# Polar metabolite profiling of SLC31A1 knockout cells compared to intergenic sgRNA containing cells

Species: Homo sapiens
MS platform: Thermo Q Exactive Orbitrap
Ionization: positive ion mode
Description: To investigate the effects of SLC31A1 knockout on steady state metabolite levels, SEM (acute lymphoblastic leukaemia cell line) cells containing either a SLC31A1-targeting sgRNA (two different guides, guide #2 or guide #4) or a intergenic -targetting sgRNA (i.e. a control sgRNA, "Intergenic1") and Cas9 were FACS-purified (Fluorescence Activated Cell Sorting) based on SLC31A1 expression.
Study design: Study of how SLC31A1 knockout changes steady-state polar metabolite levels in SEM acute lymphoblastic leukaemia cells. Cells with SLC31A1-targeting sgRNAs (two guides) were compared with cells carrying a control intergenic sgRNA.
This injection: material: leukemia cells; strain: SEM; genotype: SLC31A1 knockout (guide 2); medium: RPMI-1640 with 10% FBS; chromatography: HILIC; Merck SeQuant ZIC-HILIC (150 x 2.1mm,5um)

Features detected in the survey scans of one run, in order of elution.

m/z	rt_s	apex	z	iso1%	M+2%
245.027	652	4.4e5	-	-	-
246.061	652	4.3e5	-	-	-
223.075	652	4.0e5	-	-	-
830.590	652	2.5e5	-	-	-
766.698	652	2.5e5	-	-	-
230.027	652	1.9e5	-	-	-
139.050	652	1.7e5	-	-	-
248.087	652	1.6e5	-	-	-
830.924	652	1.1e5	-	-	-
203.052	653	1.1e6	-	-	-
184.049	653	5.6e5	-	-	-
705.795	653	4.4e5	1	54	-
823.928	653	3.5e5	-	-	-
276.071	653	2.5e5	-	-	-
766.774	653	2.1e5	-	-	-
281.030	653	1.6e5	-	-	-
988.111	653	1.2e5	-	-	-
208.045	653	1.1e5	-	-	-
248.983	653	1.1e5	-	-	-
195.088	653	9.5e4	-	-	-
712.221	654	2.1e5	-	-	-
171.005	654	1.8e5	-	-	-
172.152	654	1.5e5	-	-	-
348.092	654	1.3e5	-	-	-
216.050	654	1.3e5	-	-	-
250.056	654	1.1e5	-	-	-
617.696	656	5.1e5	-	-	-
529.989	656	2.8e5	-	-	-
260.197	656	2.5e5	-	-	-
830.423	656	1.8e5	3	109	-
304.161	656	1.2e5	-	-	-
294.022	656	1.1e5	-	-	-
198.097	656	9.6e4	-	-	-
706.367	657	1.1e6	-	-	-
618.322	657	8.8e5	-	-	-
706.510	657	7.1e5	-	-	-
212.085	657	5.3e5	-	-	-
710.034	657	4.9e5	1	36	19
707.981	657	2.2e5	-	-	-
212.012	657	1.9e5	-	-	-
